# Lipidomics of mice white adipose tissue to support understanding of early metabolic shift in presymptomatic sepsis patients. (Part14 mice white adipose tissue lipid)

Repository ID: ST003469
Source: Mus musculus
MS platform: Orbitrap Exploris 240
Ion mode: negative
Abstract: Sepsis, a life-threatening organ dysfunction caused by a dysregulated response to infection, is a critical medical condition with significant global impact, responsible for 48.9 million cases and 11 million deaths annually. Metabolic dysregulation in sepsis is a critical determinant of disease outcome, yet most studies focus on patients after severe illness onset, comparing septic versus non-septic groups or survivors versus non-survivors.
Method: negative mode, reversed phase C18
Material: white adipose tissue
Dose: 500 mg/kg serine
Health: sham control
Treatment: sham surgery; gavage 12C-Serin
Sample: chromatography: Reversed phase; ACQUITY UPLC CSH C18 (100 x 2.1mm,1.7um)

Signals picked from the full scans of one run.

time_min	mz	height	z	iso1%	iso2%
13.12	325.184	6.5e5	1	19	-
13.12	1250.106	3.8e5	1	109	-
13.12	898.153	3.5e5	-	-	-
13.13	1089.148	1.1e6	1	93	61
13.13	1151.189	5.8e5	-	-	-
13.13	1181.201	5.1e5	1	70	42
13.13	1170.082	4.2e5	1	103	96
13.14	1152.188	7.7e5	-	-	-
13.14	1217.138	5.9e5	1	114	-
13.14	752.341	5.2e5	-	-	-
13.14	953.231	3.7e5	-	-	-
13.14	952.234	3.5e5	-	-	-
13.14	1262.133	2.9e5	1	72	-
13.14	1260.133	2.8e5	-	-	-
13.14	1273.119	2.7e5	-	-	-
13.16	1229.204	1.0e6	1	118	-
13.16	1191.092	7.9e5	1	95	-
13.16	1213.154	6.2e5	1	73	57
13.16	681.512	5.7e5	-	-	-
13.16	1351.136	4.9e5	1	77	44
13.16	952.147	3.5e5	-	-	-
13.16	1349.134	3.0e5	-	-	-
13.17	683.172	1.2e6	1	66	70
13.17	1291.167	7.9e5	1	100	65
13.17	1284.149	4.6e5	-	-	-
13.18	1188.159	2.8e6	1	85	-
13.18	1235.144	2.6e6	1	106	-
13.18	1145.092	1.9e6	1	73	78
13.18	1200.189	1.6e6	-	-	-
13.18	1158.173	6.5e5	-	-	-
13.19	1216.104	1.2e6	1	112	-
13.19	1160.163	1.1e6	-	-	-
13.20	954.122	2.8e6	-	-	-
13.20	1180.185	2.8e6	-	-	-
13.20	805.195	1.4e6	-	-	-
13.20	1131.134	9.4e5	-	-	-
13.20	892.177	8.5e5	-	-	-
13.20	801.125	8.2e5	-	-	-
13.20	1055.046	8.0e5	-	-	-
13.20	982.226	7.1e5	-	-	-
13.21	1098.206	2.1e6	-	-	-
13.21	879.213	2.0e6	-	-	-
13.21	1155.188	2.0e6	1	55	-
13.21	203.074	2.0e6	-	-	-
13.21	803.195	1.9e6	-	-	-
13.21	877.213	1.8e6	-	-	-
13.21	878.214	1.7e6	-	-	-
13.21	804.196	1.6e6	-	-	-
13.21	201.071	1.5e6	-	-	-
13.21	275.322	1.4e6	-	-	-
13.21	1144.153	1.0e6	-	-	-
13.21	275.072	9.8e5	-	-	-
13.21	274.822	9.2e5	-	-	-
13.22	955.120	3.1e6	1	58	25
13.22	953.121	2.7e6	-	-	-
13.22	1043.182	1.0e6	1	99	-
13.22	227.495	1.0e6	-	-	-
13.22	440.888	6.4e5	-	-	-
13.23	981.117	2.5e6	1	84	-
13.23	897.152	2.3e6	-	-	-
13.23	923.148	8.4e5	-	-	-
13.23	1282.152	7.4e5	-	-	-
13.23	1241.145	6.3e5	-	-	-
13.25	744.554	2.2e6	1	48	-
13.25	1198.187	2.0e6	1	79	-
13.25	729.176	5.3e5	-	-	-
13.26	1190.158	2.7e6	1	79	51
13.26	1224.183	1.8e6	1	64	43
13.26	1201.192	1.2e6	1	58	-
13.27	1221.186	2.3e6	1	118	-
13.27	235.926	5.4e5	-	-	-
13.27	1027.240	4.6e5	-	-	-
13.27	1014.092	4.2e5	-	-	-
13.27	1203.128	4.1e5	-	-	-
13.29	1180.184	1.9e6	-	-	-
13.29	1289.171	1.3e6	1	101	-
13.29	995.077	1.2e6	1	82	72
13.29	1013.092	3.7e5	-	-	-
13.29	310.931	3.7e5	-	-	-
13.29	899.153	3.3e5	-	-	-
13.30	669.119	3.0e5	-	-	-
13.31	1223.184	2.7e6	-	-	-
13.31	1213.155	1.5e6	-	-	-
13.31	1057.225	1.0e6	1	99	105
13.31	1211.156	8.3e5	1	120	-
13.31	1215.159	8.0e5	-	-	-
13.31	1069.096	4.2e5	-	-	-
13.31	1205.272	3.2e5	-	-	-
13.32	949.163	1.5e6	1	89	98
13.32	1040.214	7.8e5	-	-	-
13.32	1039.212	7.1e5	-	-	-
13.32	1034.181	5.8e5	-	-	-
13.32	1368.181	2.8e5	-	-	-
13.33	1041.200	9.0e5	1	89	-
13.33	1133.229	5.2e5	1	103	88
13.33	1084.183	4.4e5	-	-	-
13.34	1293.167	9.2e5	1	91	68
13.35	1214.156	9.8e5	-	-	-
13.35	1216.151	5.3e5	-	-	-
13.36	1132.244	4.0e5	-	-	-
13.37	1252.105	9.0e5	-	-	-
13.37	1250.106	7.8e5	1	87	-
13.37	1254.102	4.4e5	1	62	-
13.37	1313.069	4.1e5	-	-	-
13.37	1260.135	3.6e5	1	93	99
13.37	1310.072	3.4e5	1	125	-
13.38	1239.163	7.8e5	1	95	-
13.38	1234.190	6.7e5	-	-	-
13.38	1242.165	3.2e5	1	80	-
13.39	1152.188	2.0e6	-	-	-
13.39	817.158	6.7e5	-	-	-
13.39	818.159	5.7e5	-	-	-
13.39	1241.076	5.6e5	-	-	-
13.39	609.557	5.5e5	-	-	-
13.39	819.156	5.3e5	-	-	-
13.39	1303.040	4.2e5	-	-	-
13.39	727.107	4.0e5	1	64	-
13.39	1193.094	3.2e5	-	-	-
13.39	1164.137	2.8e5	-	-	-
13.40	1170.084	9.7e5	-	-	-
13.40	1172.084	9.7e5	-	-	-
13.40	1166.215	9.4e5	-	-	-
13.40	1018.195	9.4e5	-	-	-
13.40	1242.074	8.8e5	1	96	68
13.40	1253.103	7.8e5	-	-	-
13.40	1215.149	6.3e5	-	-	-
13.40	1026.275	5.0e5	1	95	-
13.40	248.960	4.0e5	-	-	-
13.40	1109.118	3.8e5	-	-	-
13.40	1311.164	3.4e5	-	-	-
13.42	1093.146	1.1e6	1	77	73
13.42	981.116	6.3e5	-	-	-
13.42	1115.054	5.2e5	-	-	-
13.42	1240.074	4.2e5	-	-	-
13.42	1174.082	3.3e5	-	-	-
13.42	339.200	2.8e5	-	-	-
13.43	1162.054	2.4e6	1	80	48
13.43	1160.055	2.0e6	1	96	-
13.43	953.124	1.9e6	1	82	76
13.43	1090.151	1.8e6	1	67	-
13.43	1183.200	6.8e5	1	71	62
13.43	1116.057	6.2e5	1	97	66
13.43	1026.049	5.8e5	1	91	-
13.43	1175.105	2.7e5	-	-	-
13.44	1152.023	1.5e6	1	77	69
13.44	1150.023	1.2e6	1	88	-
13.44	1171.085	8.7e5	-	-	-
13.44	778.576	4.8e5	1	68	-
13.44	843.659	3.6e5	-	-	-
13.45	1249.203	5.5e5	-	-	-
13.45	1173.085	5.1e5	-	-	-
13.45	833.189	5.0e5	-	-	-
13.45	834.190	4.3e5	1	72	-
13.45	1314.070	3.5e5	-	-	-
13.46	743.139	1.5e6	1	74	60
13.46	1020.222	8.4e5	1	96	41
13.46	1250.290	4.5e5	-	-	-
13.46	728.109	3.7e5	-	-	-
13.46	986.230	3.0e5	-	-	-
13.47	206.973	7.3e5	-	-	-
13.47	249.978	5.7e5	-	-	-
13.47	1063.245	2.7e5	-	-	-
13.49	1090.060	2.3e6	1	100	-
13.50	1205.101	1.6e6	-	-	-
13.50	1204.099	1.2e6	-	-	-
13.50	1214.139	9.1e5	-	-	-
13.50	1185.185	6.8e5	1	79	72
13.50	1126.174	4.8e5	1	85	-
13.50	1056.092	4.3e5	-	-	-
13.50	1055.092	3.3e5	-	-	-
13.51	1083.175	2.9e6	1	52	-
13.51	1030.182	2.8e6	1	77	50
13.51	1153.187	2.7e6	1	87	58
13.51	1033.184	2.4e6	1	77	70
13.51	1110.118	2.2e6	1	85	82
13.51	881.141	2.2e6	-	-	-
13.51	1151.188	2.2e6	-	-	-
13.51	1206.100	2.0e6	1	75	66
13.51	1215.133	1.2e6	1	85	81
13.51	967.322	7.5e5	-	-	-
13.51	1024.177	7.2e5	-	-	-
13.51	1057.090	4.7e5	1	69	-
13.52	1007.166	1.3e6	1	38	-
13.52	1039.200	1.1e6	1	59	-
13.52	1103.168	9.4e5	1	70	-
13.52	1304.039	3.1e5	-	-	-
13.53	1310.071	3.7e5	-	-	-
13.55	1040.121	1.3e6	-	-	-
13.55	461.116	8.2e5	-	-	-
13.55	1050.152	5.0e5	-	-	-
13.55	1027.247	4.8e5	-	-	-
13.55	1135.131	4.7e5	-	-	-
13.55	1302.042	4.4e5	-	-	-
13.56	833.189	2.6e6	1	79	55
13.56	1278.100	1.3e6	1	95	83
13.56	747.136	8.6e5	-	-	-
13.56	1277.101	8.0e5	-	-	-
13.56	639.128	7.9e5	-	-	-
13.56	1051.151	6.1e5	1	93	-
13.56	1270.226	5.9e5	-	-	-
